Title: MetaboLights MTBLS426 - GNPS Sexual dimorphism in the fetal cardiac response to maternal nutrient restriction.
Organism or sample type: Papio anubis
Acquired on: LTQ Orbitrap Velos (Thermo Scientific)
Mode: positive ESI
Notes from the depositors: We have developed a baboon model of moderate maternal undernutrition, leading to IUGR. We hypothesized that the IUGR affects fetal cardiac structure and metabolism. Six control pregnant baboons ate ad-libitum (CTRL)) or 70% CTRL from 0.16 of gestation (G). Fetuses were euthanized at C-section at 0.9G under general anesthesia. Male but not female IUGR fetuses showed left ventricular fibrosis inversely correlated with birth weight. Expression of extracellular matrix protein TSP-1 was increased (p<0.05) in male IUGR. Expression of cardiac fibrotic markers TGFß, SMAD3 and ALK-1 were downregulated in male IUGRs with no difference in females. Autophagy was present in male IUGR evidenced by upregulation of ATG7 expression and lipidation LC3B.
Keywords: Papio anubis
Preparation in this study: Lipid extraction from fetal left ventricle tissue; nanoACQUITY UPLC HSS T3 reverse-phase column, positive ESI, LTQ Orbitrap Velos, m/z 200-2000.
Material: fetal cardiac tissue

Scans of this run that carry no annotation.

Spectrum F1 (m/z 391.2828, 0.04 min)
strong (>30%): 148.9753 279.1771
medium (5-30%): 70.9454 166.9721 260.9536 373.3214 374.1700

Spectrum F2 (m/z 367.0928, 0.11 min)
strong (>30%): 309.0821
medium (5-30%): 105.0075 131.9416 164.8334 193.0028 200.9579 219.1068 255.9960 280.0654 340.1104 349.1372
weak (<5%): 182.1279 276.9868 317.3548 355.1982

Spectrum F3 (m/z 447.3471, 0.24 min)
strong (>30%): 141.0253 289.2191 307.1802 431.0779
medium (5-30%): 148.9991 210.2543 245.1362 313.2222 341.0588 367.2592 372.0218 386.8452 401.1929 419.0959 429.0110 430.1776 432.1090
weak (<5%): 305.0457

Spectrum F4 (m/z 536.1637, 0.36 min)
strong (>30%): 503.1707 519.1613
medium (5-30%): 173.1966 281.0331 299.0895 390.0573 415.0064 476.7664 517.5775
weak (<5%): 438.8215 475.7750

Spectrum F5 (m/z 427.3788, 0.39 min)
strong (>30%): 269.1589
medium (5-30%): 111.0051 128.9730 184.9147 287.2166 315.0888 409.2111
weak (<5%): 353.3440

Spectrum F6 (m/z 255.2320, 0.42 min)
strong (>30%): 237.1251
medium (5-30%): 95.0618 103.0117 113.0623 127.0027 157.0185 167.0404 195.1020 199.2297 201.0589 209.0831 219.1972 233.0180 233.9156 238.2782
weak (<5%): 223.0106

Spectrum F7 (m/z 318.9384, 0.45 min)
strong (>30%): 300.9259
medium (5-30%): 209.0566 217.1789 274.8548 293.1359 302.0681
weak (<5%): 81.0328 229.1057

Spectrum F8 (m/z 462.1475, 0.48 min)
strong (>30%): 445.1351
medium (5-30%): 142.0796 316.1919 361.1885 402.0544 428.9258 444.1508
weak (<5%): 349.2903

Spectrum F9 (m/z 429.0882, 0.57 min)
strong (>30%): 318.9457 341.0207 410.9010
medium (5-30%): 131.0351 208.9195 247.0406 261.0419 269.1035 270.1946 296.9877 317.7212 331.1493 339.0360 341.9697 355.1257 369.0243 370.8882 412.2210

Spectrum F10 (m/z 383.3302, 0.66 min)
strong (>30%): 174.9144 323.0211 365.2793
medium (5-30%): 113.0787 171.9008 191.2022 231.2003 237.2034 241.2172 247.1212 285.2630 295.1305 306.9536 323.9985 338.9200 341.0083 347.0811 356.9982

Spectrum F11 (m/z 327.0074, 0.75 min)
strong (>30%): 250.9924 309.0682
medium (5-30%): 83.0104 109.0514 167.0322 174.9249 181.2159 283.2931 285.2622 318.6851
weak (<5%): 177.1547 295.2589

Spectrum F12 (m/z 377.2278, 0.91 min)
strong (>30%): 316.9753 359.1284
medium (5-30%): 125.0669 169.0335 241.0568 268.0273 271.1808 274.9802 296.9158 318.3822 333.0330 334.7026 349.0651
weak (<5%): 335.9713 360.2375

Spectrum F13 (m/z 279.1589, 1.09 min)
strong (>30%): 149.0345 205.0269
medium (5-30%): 218.9772 243.2786 261.1914
weak (<5%): 204.0912 261.8460

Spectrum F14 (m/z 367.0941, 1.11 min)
strong (>30%): 309.1136
medium (5-30%): 240.8293 277.0215 279.2792 307.2983 340.1416 348.2659

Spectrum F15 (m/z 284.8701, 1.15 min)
strong (>30%): 229.0426 267.1715
medium (5-30%): 97.9502 125.0625 166.9093 171.0760 176.9662 184.8653 189.1935 195.0959 220.1248 224.9799 239.2910 242.8385 248.2843 249.0746 250.1803 266.0998

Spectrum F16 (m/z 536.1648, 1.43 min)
strong (>30%): 503.1367 519.2071
medium (5-30%): 281.1343 299.0793
weak (<5%): 415.0536

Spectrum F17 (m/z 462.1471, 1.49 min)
strong (>30%): 445.2554
medium (5-30%): 295.0822 302.9081 398.9648 402.1536 402.8174 419.0442 426.1182 427.2954
weak (<5%): 131.0397 400.2421

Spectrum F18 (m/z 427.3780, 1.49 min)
strong (>30%): 269.1273
medium (5-30%): 110.9971 128.9409 185.1920 287.2081 315.2134 409.0818

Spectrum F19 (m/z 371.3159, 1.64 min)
strong (>30%): 129.0633 147.1187 241.2072 259.2253
medium (5-30%): 110.9812 243.2202 271.2286 280.8728 283.2458 286.9971 310.9942 325.2372 327.9337 355.0974
weak (<5%): 230.2444 305.3151

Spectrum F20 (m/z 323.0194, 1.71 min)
strong (>30%): 281.2842 305.1682
medium (5-30%): 81.1152 151.0100 165.0221 169.0980 194.2458 195.9798 223.1959 249.1452 251.2769 260.9720 262.8549 293.2308
weak (<5%): 235.1959

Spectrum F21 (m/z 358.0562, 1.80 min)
strong (>30%): 314.3427 340.1294 341.0681
medium (5-30%): 108.0514 113.0193 177.1051 196.0728 199.1815 200.1060 299.1550 312.0694 323.2577 341.8045

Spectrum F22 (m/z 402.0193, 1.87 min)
strong (>30%): 384.1854 385.1980
medium (5-30%): 201.1675 213.1949 235.0702 253.2979 339.2842 342.1327 360.9206 365.4268 367.2860 383.4211
weak (<5%): 225.2500 229.2346 285.3386 386.1552

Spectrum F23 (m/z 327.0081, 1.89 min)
strong (>30%): 250.9675 308.3647 309.3083
medium (5-30%): 175.0395 197.0929 211.2036 239.1950 247.2645 250.1413 253.2824 266.9122 281.2267 283.1183 291.2730 299.3185 309.9568
weak (<5%): 122.9224 139.0459

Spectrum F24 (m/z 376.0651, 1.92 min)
strong (>30%): 341.0836 359.0981
medium (5-30%): 165.0051 322.9240 358.4016 363.8106
weak (<5%): 199.0541 348.9930 352.8777

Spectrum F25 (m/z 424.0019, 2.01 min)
strong (>30%): 389.3241 406.1486 407.2255
medium (5-30%): 220.1165 270.1371 347.9539 364.0169 372.8487 380.2194 381.3356 405.0820 408.2865

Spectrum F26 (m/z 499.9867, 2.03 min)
strong (>30%): 380.2531 402.1614
medium (5-30%): 325.2378 397.9223 439.9747 482.2219 483.1889
weak (<5%): 437.3848

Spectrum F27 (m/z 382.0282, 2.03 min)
strong (>30%): 364.1554 365.2110
medium (5-30%): 147.0305 170.1271 322.3624 323.9615 327.2188 345.8669 347.2802

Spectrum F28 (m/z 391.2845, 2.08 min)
strong (>30%): 113.0807 148.9209 279.0883
medium (5-30%): 166.9930 261.1288 277.8041 373.2031
weak (<5%): 304.3311

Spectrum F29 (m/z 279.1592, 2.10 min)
strong (>30%): 148.9646 205.0804
medium (5-30%): 219.0192 251.2167 261.2715

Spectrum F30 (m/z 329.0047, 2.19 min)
strong (>30%): 251.0367 253.0233
medium (5-30%): 137.1041 174.9985 176.9979 200.0261 236.0928 255.0747 269.1192 284.2547 301.2208 311.1262 312.2768
weak (<5%): 225.1643 288.0081

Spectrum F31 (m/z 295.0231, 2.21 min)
strong (>30%): 231.2125 277.2209
medium (5-30%): 173.1323 203.2216 234.9799 253.2000 259.2019 277.8886
weak (<5%): 209.1223

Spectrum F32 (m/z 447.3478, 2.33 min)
strong (>30%): 141.1653 289.1490 431.1967
medium (5-30%): 83.0197 85.1165 99.1369 148.9879 275.2641 288.2726 298.9418 307.1989 342.1313 370.8916 403.1158 429.1597 430.3492 438.0548 439.4301

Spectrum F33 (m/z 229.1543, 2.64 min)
strong (>30%): 142.1149 170.2096 210.1467 211.1903 212.1837
medium (5-30%): 115.9877 139.0435 155.0745 156.0063 168.0974 171.1757 172.1361 173.0966 183.1080 184.0964 187.1322 196.1294 201.1920

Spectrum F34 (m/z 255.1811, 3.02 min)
strong (>30%): 195.0831 237.1897
medium (5-30%): 137.0114 153.0458 171.1656 173.0544 181.1539 191.1309 199.2206 209.1553 219.0916 223.2017 238.1227
weak (<5%): 123.0213 166.0846 167.0629 187.0495 239.0564

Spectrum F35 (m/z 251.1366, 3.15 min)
strong (>30%): 192.0614
medium (5-30%): 92.0594 128.9439 219.1299 233.2469

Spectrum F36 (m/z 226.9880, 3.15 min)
strong (>30%): 144.9417
medium (5-30%): 63.0215 167.0388 168.0902 209.1121
weak (<5%): 195.0044

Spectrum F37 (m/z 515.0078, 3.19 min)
strong (>30%): 433.1630
medium (5-30%): 229.1951 252.0149 273.7275 329.2712 346.3400 351.0371 393.2292 395.2820 427.4049 440.9379 455.2390 457.1394 471.1156 483.4377 497.3607
weak (<5%): 327.3546 383.2947

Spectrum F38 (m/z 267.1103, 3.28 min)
strong (>30%): 160.9013 267.1104
medium (5-30%): 144.9274

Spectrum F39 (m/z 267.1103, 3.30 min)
strong (>30%): 136.0112 161.0219 249.2131
medium (5-30%): 81.0295 99.9877 115.0661 122.0488 145.0226 146.1016 169.1029
weak (<5%): 125.0255

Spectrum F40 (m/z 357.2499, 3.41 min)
strong (>30%): 229.1557
medium (5-30%): 130.0649 142.1110 149.1379 230.1194 245.1894 268.9858 298.2928 313.0225 339.2459 348.7116
weak (<5%): 169.1471 268.0678

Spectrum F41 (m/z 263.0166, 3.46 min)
strong (>30%): 164.9300
medium (5-30%): 142.9478 244.8939 263.0163
weak (<5%): 99.9563 99.9945 178.2242 221.9709

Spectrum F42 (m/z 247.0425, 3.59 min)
strong (>30%): 187.2251 229.1022
medium (5-30%): 118.0704 188.1725 205.1099 230.2872
weak (<5%): 116.0440 145.0978 191.0939

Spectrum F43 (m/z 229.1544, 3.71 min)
strong (>30%): 116.0884
medium (5-30%): 159.0788 169.1073 171.1675 181.1933 196.1768 197.0457 211.0756 212.1813
weak (<5%): 185.0718

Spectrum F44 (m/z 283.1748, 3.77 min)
strong (>30%): 88.9983 132.9990 177.0212 265.0871
medium (5-30%): 123.0312 195.1778 221.0907 239.1585

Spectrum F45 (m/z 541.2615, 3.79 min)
strong (>30%): 341.3081 532.6329
medium (5-30%): 202.0902 284.2336 423.4418 441.5261 523.3640 524.2706 533.4000
weak (<5%): 302.1317 530.1451

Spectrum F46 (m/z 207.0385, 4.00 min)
strong (>30%): 179.1071 189.0995
medium (5-30%): 124.9590 139.0300 141.0129 163.0771 169.0975

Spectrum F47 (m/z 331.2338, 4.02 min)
strong (>30%): 185.1400
medium (5-30%): 187.2073 199.1445 256.2837 313.1669
weak (<5%): 252.9910

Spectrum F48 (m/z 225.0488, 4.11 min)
strong (>30%): 206.9684
medium (5-30%): 165.0373 179.0237 181.0322

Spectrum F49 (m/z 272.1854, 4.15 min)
strong (>30%): 254.1588 255.2544
medium (5-30%): 123.1035 160.1679 180.0357 236.1777 237.2763 239.1274 240.1288 245.0699
weak (<5%): 84.0251 201.2393 209.1818

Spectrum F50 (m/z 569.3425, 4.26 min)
strong (>30%): 369.2796 401.4257 526.1329 551.5685 561.0713
medium (5-30%): 202.1477 207.8015 243.7328 373.7827 376.3417 451.3695 473.4374 483.4410 484.1431 491.9098 510.2057 552.5132 553.7355

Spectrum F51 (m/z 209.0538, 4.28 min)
strong (>30%): 181.0807 191.0751
medium (5-30%): 121.0435 126.9599 139.1257 141.1165 153.1194 163.2015 168.1232
weak (<5%): 135.1208 150.1149

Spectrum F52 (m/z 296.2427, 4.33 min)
strong (>30%): 251.2331 278.2274 279.2485
medium (5-30%): 111.1378 160.1779 208.1900 209.1790 209.9269 252.0949
weak (<5%): 86.1005 87.0799 178.2073 216.0839

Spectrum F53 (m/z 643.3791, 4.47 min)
strong (>30%): 342.2634 385.3564 460.3280 467.4279 634.7975
medium (5-30%): 184.1555 260.2247 428.0190 539.5614 543.4700 545.3406 553.4567 569.3137 585.3184 611.2512 625.2906 626.2082 627.3530

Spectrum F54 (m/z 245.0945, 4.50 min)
strong (>30%): 210.1356 228.0956
medium (5-30%): 109.0939 159.1313 171.0660 185.1790 195.2233 209.1350 227.2191

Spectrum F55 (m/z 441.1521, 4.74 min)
strong (>30%): 102.0342 341.3304
medium (5-30%): 140.1571 184.1749 238.2130 258.2511 301.3211 302.2421 305.1731 340.2426 423.3268
weak (<5%): 380.8679 383.3857

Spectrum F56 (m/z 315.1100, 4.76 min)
strong (>30%): 255.2548 283.1793 297.1719 298.3486
medium (5-30%): 81.0982 102.0812 117.0619 184.0389 186.1060 226.2343 227.1373 228.0313 230.2490 241.2015 256.2655 271.1422 272.2733 279.1294

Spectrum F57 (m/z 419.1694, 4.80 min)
strong (>30%): 401.3726
medium (5-30%): 127.1531 149.0169 155.0925 179.0734 195.1838 211.1914 271.2775 273.1319 275.2809 309.2229 315.3488 336.9228 363.2411 378.9526 384.2700 402.4436 409.7557

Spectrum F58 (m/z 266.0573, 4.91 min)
strong (>30%): 238.0847 248.1985
medium (5-30%): 124.1582 129.0380 205.1470 206.0402 207.1738 222.2319 235.1298 249.2748
weak (<5%): 82.0391 137.9372

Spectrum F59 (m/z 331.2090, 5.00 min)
strong (>30%): 203.1410 253.0989 255.0360 271.1956 313.3640
medium (5-30%): 120.0407 235.2045 257.1191 259.1724 262.9874 268.0891 272.1556 275.2003 286.1696 293.2973 299.0837 303.2595 312.6797

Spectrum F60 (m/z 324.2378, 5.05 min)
strong (>30%): 279.2525 289.1565 307.2625
medium (5-30%): 86.9868 115.0797 134.9937 149.1007 173.0409 184.9896 221.2787 236.0833 249.1852 252.2646 261.2067 263.9815 292.2603 306.2377 315.2322

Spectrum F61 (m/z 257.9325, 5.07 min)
strong (>30%): 241.3002
medium (5-30%): 104.0228 111.1002 139.0515 144.1784 160.1118 165.2076 165.9818 197.9859 215.2092 216.0981 223.2440 225.1504 229.1301 230.2418
weak (<5%): 197.1129

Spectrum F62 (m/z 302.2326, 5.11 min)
strong (>30%): 243.2518 284.3242 285.2598
medium (5-30%): 85.0041 165.2136 200.2127 202.2317 212.1105 242.0333 257.1317 271.1691
weak (<5%): 102.0924 183.1281 239.2072

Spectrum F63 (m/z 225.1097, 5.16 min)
strong (>30%): 135.0417 150.0651 193.0833 225.1099
medium (5-30%): 166.9573

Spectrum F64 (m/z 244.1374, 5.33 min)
strong (>30%): 212.0972 226.2820 227.2875
medium (5-30%): 81.9294 101.9920 103.1068 124.1255 128.0626 129.0475 144.1018 169.1314 170.0870 208.1984 209.0151 211.1147 213.1218
weak (<5%): 149.8879 161.0158

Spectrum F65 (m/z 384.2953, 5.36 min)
strong (>30%): 367.2107
medium (5-30%): 129.1106 289.0192 309.2767 321.3205 324.0902 340.2219 349.1713 352.2733 366.3387
weak (<5%): 119.0582 248.2080 362.8359

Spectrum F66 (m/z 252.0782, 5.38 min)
strong (>30%): 235.1943
medium (5-30%): 146.1122 166.1670 175.1379 191.2077 207.1397 210.0958 216.0792 217.0454 234.1163 236.0554
weak (<5%): 117.1466 176.0520 229.0141

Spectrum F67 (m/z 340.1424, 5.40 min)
strong (>30%): 209.2478 282.1455 322.1545 323.3430
medium (5-30%): 81.0762 101.0003 173.1529 203.9246 211.1110 251.1190 255.2994 263.2571 267.0331 293.2036 294.1173 298.2255 305.1931 325.0262

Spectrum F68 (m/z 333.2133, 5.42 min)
strong (>30%): 315.2103
medium (5-30%): 102.1263 120.0429 136.0742 137.0052 139.1560 205.1296 233.0559 237.2707 238.1932 246.0958 261.1163 271.2946 273.1730 288.1898 291.2945 301.3214 316.1602

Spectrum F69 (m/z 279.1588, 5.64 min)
strong (>30%): 120.0806 149.0233
medium (5-30%): 132.1031 137.8431 166.9238 201.0466 221.1184 237.2522 247.1349

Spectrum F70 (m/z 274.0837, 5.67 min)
strong (>30%): 128.9540 159.0799 196.1123
medium (5-30%): 91.1169 98.0656 199.9167

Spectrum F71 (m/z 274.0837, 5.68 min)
strong (>30%): 256.9527
medium (5-30%): 157.0900 186.0977 214.0734 216.1983 228.1755 239.2349 242.2668
weak (<5%): 203.0846

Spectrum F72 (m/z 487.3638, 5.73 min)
strong (>30%): 184.2023 185.1451 303.2409 386.3260 387.3753 469.2528 478.8699
medium (5-30%): 101.9690 186.1328 271.2271 302.1886 304.2940 340.1713 388.2932 422.3250 427.1094 470.2794 473.0818

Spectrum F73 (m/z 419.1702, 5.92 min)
strong (>30%): 265.3348 275.2153 293.2368 359.3286 374.2516 383.2823 401.3665
medium (5-30%): 85.0691 148.9499 283.1208 299.1102 320.9431 327.1915 332.2188 334.0956 384.2659 387.2857 411.3809

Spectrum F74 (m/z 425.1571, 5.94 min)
strong (>30%): 117.1417 175.0978 364.9777 407.3953 408.2177
medium (5-30%): 168.0823 251.2864 302.3512 305.2775 309.1998 330.3087 337.2209 367.3244 369.4325 381.2732 389.2671 393.7815 397.3065
